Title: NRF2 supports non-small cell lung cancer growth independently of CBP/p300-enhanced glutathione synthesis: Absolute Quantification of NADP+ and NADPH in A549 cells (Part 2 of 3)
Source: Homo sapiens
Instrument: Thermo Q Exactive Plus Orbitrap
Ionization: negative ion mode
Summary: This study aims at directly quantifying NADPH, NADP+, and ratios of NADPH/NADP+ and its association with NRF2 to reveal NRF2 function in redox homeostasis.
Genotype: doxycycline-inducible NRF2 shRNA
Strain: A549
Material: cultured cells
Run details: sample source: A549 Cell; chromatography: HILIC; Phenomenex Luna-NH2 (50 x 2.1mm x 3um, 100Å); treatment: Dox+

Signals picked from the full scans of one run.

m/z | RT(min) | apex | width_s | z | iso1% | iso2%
233.978 | 3.29 | 2.7e5 | 13 | - | - | -
370.869 | 3.29 | 1.2e5 | 13 | - | - | -
293.891 | 3.29 | 1.1e5 | 13 | - | - | -
214.969 | 3.29 | 7.9e4 | 13 | - | - | -
387.027 | 3.29 | 7.4e4 | 58 | - | - | -
76.970 | 3.30 | 3.2e5 | 2 | - | - | -
336.899 | 3.30 | 1.1e5 | 12 | - | - | -
310.957 | 3.30 | 1.1e5 | 13 | - | - | -
172.952 | 3.30 | 8.2e4 | 6 | - | - | -
294.888 | 3.30 | 7.4e4 | 13 | - | - | -
156.991 | 3.30 | 6.5e5 | 1 | - | - | -
94.981 | 3.31 | 1.1e6 | 2 | - | - | -
132.982 | 3.31 | 4.0e5 | 7 | - | - | -
61.021 | 3.31 | 7.5e4 | 1 | - | - | -
165.020 | 3.32 | 1.8e6 | 4 | - | - | -
155.947 | 3.32 | 1.6e6 | 2 | - | - | -
155.947 | 3.34 | 1.5e6 | 1 | - | - | -
65.015 | 3.34 | 1.6e5 | 18 | - | - | -
154.942 | 3.34 | 1.2e5 | 8 | - | - | -
94.981 | 3.34 | 1.0e6 | 3 | - | - | -
84.951 | 3.34 | 3.7e5 | 4 | - | - | -
133.015 | 3.35 | 7.1e5 | 2 | - | - | -
440.947 | 3.35 | 9.7e4 | 4 | - | - | -
364.961 | 3.35 | 7.3e4 | 3 | - | - | -
141.012 | 3.35 | 3.2e5 | 8 | - | - | -
99.926 | 3.35 | 6.6e4 | 10 | - | - | -
116.929 | 3.36 | 2.1e5 | 10 | - | - | -
282.958 | 3.36 | 1.6e5 | 6 | - | - | -
240.871 | 3.36 | 7.6e4 | 3 | - | - | -
82.954 | 3.36 | 1.2e6 | 4 | - | - | -
121.030 | 3.36 | 7.2e5 | 5 | 1 | 9 | -
208.935 | 3.36 | 4.3e5 | 13 | - | - | -
210.932 | 3.36 | 1.8e5 | 3 | - | - | -
179.056 | 3.36 | 1.3e5 | 4 | - | - | -
195.906 | 3.36 | 1.2e5 | 3 | - | - | -
286.912 | 3.36 | 1.2e5 | 2 | - | - | -
135.046 | 3.36 | 9.8e4 | 15 | - | - | -
223.025 | 3.36 | 6.3e4 | 13 | - | - | -
133.015 | 3.37 | 1.0e6 | 2 | 1 | 5 | -
194.906 | 3.37 | 8.8e5 | 3 | - | - | -
179.035 | 3.37 | 4.2e5 | 6 | 1 | 12 | -
272.883 | 3.37 | 2.4e5 | 3 | - | - | -
396.957 | 3.37 | 2.1e5 | 1 | - | - | -
195.051 | 3.37 | 2.0e5 | 3 | - | - | -
207.030 | 3.37 | 1.8e5 | 14 | - | - | -
318.980 | 3.37 | 1.4e5 | 1 | - | - | -
176.895 | 3.37 | 1.0e5 | 3 | - | - | -
193.014 | 3.37 | 9.7e4 | 5 | - | - | -
434.930 | 3.37 | 7.1e4 | 4 | - | - | -
209.046 | 3.37 | 6.2e4 | 4 | - | - | -
221.046 | 3.37 | 6.1e4 | 16 | - | - | -
112.938 | 3.37 | 1.4e6 | 1 | - | - | -
330.902 | 3.37 | 1.4e6 | 2 | 1 | 16 | -
378.098 | 3.37 | 1.1e6 | 2 | 1 | 12 | -
348.912 | 3.37 | 6.7e5 | 1 | 1 | 17 | -
408.879 | 3.37 | 4.7e5 | 2 | - | - | -
346.056 | 3.37 | 4.6e5 | 3 | 1 | 11 | -
372.858 | 3.37 | 4.4e5 | 1 | 1 | 20 | -
253.924 | 3.37 | 3.9e5 | 2 | - | - | -
270.935 | 3.37 | 3.5e5 | 1 | - | - | -
426.890 | 3.37 | 2.9e5 | 1 | - | - | -
88.988 | 3.37 | 1.7e5 | 1 | - | - | -
296.877 | 3.37 | 1.6e5 | 1 | - | - | -
421.104 | 3.37 | 1.1e5 | 1 | - | - | -
193.050 | 3.37 | 7.6e4 | 4 | - | - | -
312.891 | 3.38 | 1.8e6 | 1 | - | - | -
200.987 | 3.38 | 1.6e6 | 6 | 1 | 8 | 5
294.881 | 3.38 | 1.6e6 | 2 | - | - | -
353.049 | 3.38 | 8.8e5 | 2 | 1 | 18 | 4
80.963 | 3.38 | 6.9e5 | 2 | - | - | -
235.913 | 3.38 | 6.6e5 | 2 | 1 | 15 | -
390.869 | 3.38 | 5.7e5 | 2 | 1 | 23 | -
236.910 | 3.38 | 4.4e5 | 1 | - | - | -
313.891 | 3.38 | 2.5e5 | 1 | - | - | -
295.880 | 3.38 | 2.3e5 | 1 | - | - | -
254.921 | 3.38 | 2.3e5 | 2 | - | - | -
486.857 | 3.38 | 1.6e5 | 2 | - | - | -
404.054 | 3.38 | 1.3e5 | 1 | - | - | -
468.846 | 3.38 | 1.3e5 | 1 | - | - | -
216.903 | 3.38 | 9.8e4 | 1 | - | - | -
305.045 | 3.38 | 9.5e4 | 3 | - | - | -
504.868 | 3.38 | 8.9e4 | 1 | - | - | -
118.999 | 3.38 | 7.0e4 | 2 | - | - | -
297.153 | 3.38 | 6.6e4 | 4 | - | - | -
174.939 | 3.38 | 6.2e4 | 1 | - | - | -
156.937 | 3.39 | 4.7e5 | 7 | - | - | -
284.948 | 3.39 | 2.3e5 | 1 | - | - | -
350.901 | 3.39 | 2.3e5 | 2 | - | - | -
242.991 | 3.39 | 1.4e5 | 2 | - | - | -
336.878 | 3.39 | 1.3e5 | 13 | - | - | -
167.002 | 3.39 | 1.1e5 | 11 | - | - | -
256.918 | 3.39 | 1.0e5 | 3 | - | - | -
444.033 | 3.39 | 7.3e4 | 1 | - | - | -
311.169 | 3.39 | 6.4e4 | 3 | - | - | -
94.981 | 3.39 | 8.3e5 | 4 | - | - | -
260.976 | 3.39 | 5.9e5 | 12 | - | - | -
352.890 | 3.39 | 5.0e5 | 8 | - | - | -
237.902 | 3.39 | 2.9e5 | 8 | - | - | -
456.847 | 3.39 | 1.4e5 | 7 | - | - | -
436.802 | 3.39 | 1.3e5 | 1 | - | - | -
